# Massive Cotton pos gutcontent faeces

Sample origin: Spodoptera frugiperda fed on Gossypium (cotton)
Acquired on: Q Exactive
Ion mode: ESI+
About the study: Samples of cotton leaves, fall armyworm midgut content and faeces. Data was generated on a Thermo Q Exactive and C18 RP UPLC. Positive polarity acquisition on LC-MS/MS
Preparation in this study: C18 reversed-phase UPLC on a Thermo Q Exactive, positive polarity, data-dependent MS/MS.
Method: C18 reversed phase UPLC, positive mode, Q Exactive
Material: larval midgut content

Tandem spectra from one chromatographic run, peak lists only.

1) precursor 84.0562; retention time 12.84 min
MZ = [52.0534, 56.0501, 59.9015, 84.0562];
y = [56, 791, 58, 999];

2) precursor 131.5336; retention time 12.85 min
MZ = [78.9995, 79.0185, 88.0048, 97.0101, 111.0209, 115.9643];
y = [220, 73, 999, 110, 43, 167];

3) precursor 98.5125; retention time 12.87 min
MZ = [57.0454, 70.0656];
y = [866, 999];

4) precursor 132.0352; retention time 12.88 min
MZ = [78.9996, 79.9972, 88.0048, 89.0025, 97.0101, 98.0077, 100.0143, 111.0205, 112.0182, 115.9644, 117.9596];
y = [144, 85, 999, 780, 147, 93, 64, 80, 61, 122, 93];

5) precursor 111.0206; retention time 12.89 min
MZ = [78.9996, 79.0186, 88.0048, 97.0099];
y = [364, 48, 999, 109];

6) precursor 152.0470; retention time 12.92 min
MZ = [69.9941, 78.9996, 79.0185, 88.0048, 97.0100, 100.0144, 111.0206, 115.9644, 133.9748, 138.9801];
y = [41, 241, 119, 999, 140, 78, 537, 122, 86, 88];

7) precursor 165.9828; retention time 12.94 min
MZ = [84.0119, 101.0257, 102.0223, 115.9644, 120.0328, 120.0811, 121.9872, 124.0872, 125.0382, 142.9671, 143.0484, 165.9829];
y = [226, 46, 564, 70, 133, 60, 97, 43, 104, 999, 62, 204];

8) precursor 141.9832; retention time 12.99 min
MZ = [59.9309, 94.9984, 100.9571, 114.1059, 117.0880, 118.9676, 141.9835];
y = [72, 48, 131, 43, 45, 999, 166];

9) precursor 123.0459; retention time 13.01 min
MZ = [56.9655, 61.0080, 70.0132, 79.0185, 82.0143, 88.0237, 97.0122, 100.0247];
y = [352, 136, 668, 999, 98, 100, 60, 118];

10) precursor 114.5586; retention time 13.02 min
MZ = [62.0245, 71.0298, 80.0350, 81.9964, 82.9949, 91.0015, 92.0002, 94.0456];
y = [400, 999, 64, 70, 169, 104, 75, 62];

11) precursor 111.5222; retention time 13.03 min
MZ = [78.9995, 79.9973, 88.0048, 89.0026, 97.0101, 98.0076];
y = [234, 125, 999, 679, 114, 78];

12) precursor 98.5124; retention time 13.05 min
MZ = [57.0455, 62.9943, 83.9011];
y = [999, 832, 950];

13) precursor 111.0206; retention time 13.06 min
MZ = [78.9996, 88.0048, 97.0098];
y = [445, 999, 61];

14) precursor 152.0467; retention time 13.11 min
MZ = [78.9996, 79.0185, 88.0048, 97.0100, 100.0144, 111.0206, 115.9643, 133.9748, 138.9801];
y = [235, 90, 999, 132, 81, 601, 126, 78, 82];

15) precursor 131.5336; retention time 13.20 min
MZ = [78.9996, 79.0185, 88.0048, 97.0103, 111.0209, 115.9643];
y = [230, 51, 999, 53, 63, 119];

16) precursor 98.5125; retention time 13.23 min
MZ = [56.0503, 57.0686, 80.9980, 89.0394];
y = [726, 691, 713, 999];

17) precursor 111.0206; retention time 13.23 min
MZ = [78.9996, 88.0048, 97.0101];
y = [265, 999, 109];

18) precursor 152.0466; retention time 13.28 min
MZ = [78.9995, 79.0184, 88.0048, 97.0100, 100.0144, 111.0206, 115.9644, 133.9747, 138.9801];
y = [175, 76, 999, 144, 72, 532, 116, 71, 81];

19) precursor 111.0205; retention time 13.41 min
MZ = [78.9996, 79.0186, 88.0048, 97.0100];
y = [264, 41, 999, 68];

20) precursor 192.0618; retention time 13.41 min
MZ = [72.0450, 82.0145, 86.9932, 96.9954, 100.0248, 110.0090, 123.9646, 128.0195, 146.0298, 151.0354];
y = [51, 70, 40, 69, 55, 259, 60, 999, 89, 194];

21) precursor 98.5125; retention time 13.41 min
MZ = [57.0454, 82.0657, 86.9459];
y = [999, 599, 334];

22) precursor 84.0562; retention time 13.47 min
MZ = [56.0502, 57.0537, 84.0561];
y = [689, 73, 999];

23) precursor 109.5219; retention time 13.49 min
MZ = [77.9994, 87.0046];
y = [999, 866];

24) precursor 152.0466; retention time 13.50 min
MZ = [78.9995, 79.0185, 88.0048, 97.0100, 100.0144, 111.0206, 115.9644, 133.9748, 138.9801];
y = [218, 84, 999, 119, 84, 559, 122, 80, 85];

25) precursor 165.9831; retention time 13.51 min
MZ = [84.0120, 102.0224, 115.9642, 120.0326, 120.0808, 124.9565, 125.0378, 142.9670, 165.9829];
y = [155, 322, 54, 83, 67, 52, 70, 999, 139];

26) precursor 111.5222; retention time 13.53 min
MZ = [78.9996, 79.9973, 88.0048, 89.0025, 97.0101, 98.0078];
y = [194, 116, 999, 660, 102, 83];

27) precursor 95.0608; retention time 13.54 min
MZ = [63.0233, 71.0297, 72.0285, 83.0383];
y = [400, 96, 999, 40];

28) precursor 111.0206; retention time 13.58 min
MZ = [78.9996, 87.0044, 88.0048, 97.0099];
y = [325, 48, 999, 64];

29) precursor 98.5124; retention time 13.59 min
MZ = [56.0503, 57.0454, 61.0396, 68.9793, 71.9973, 81.0455, 81.0705];
y = [519, 999, 497, 401, 467, 532, 602];

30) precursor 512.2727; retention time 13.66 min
MZ = [66.9043, 73.9706, 166.9455, 194.9407, 212.9514, 216.8126, 217.9567, 234.0009, 235.9671, 258.9832, 423.3207, 458.9932, 489.8130];
y = [58, 57, 131, 999, 248, 158, 888, 63, 97, 74, 65, 65, 83];
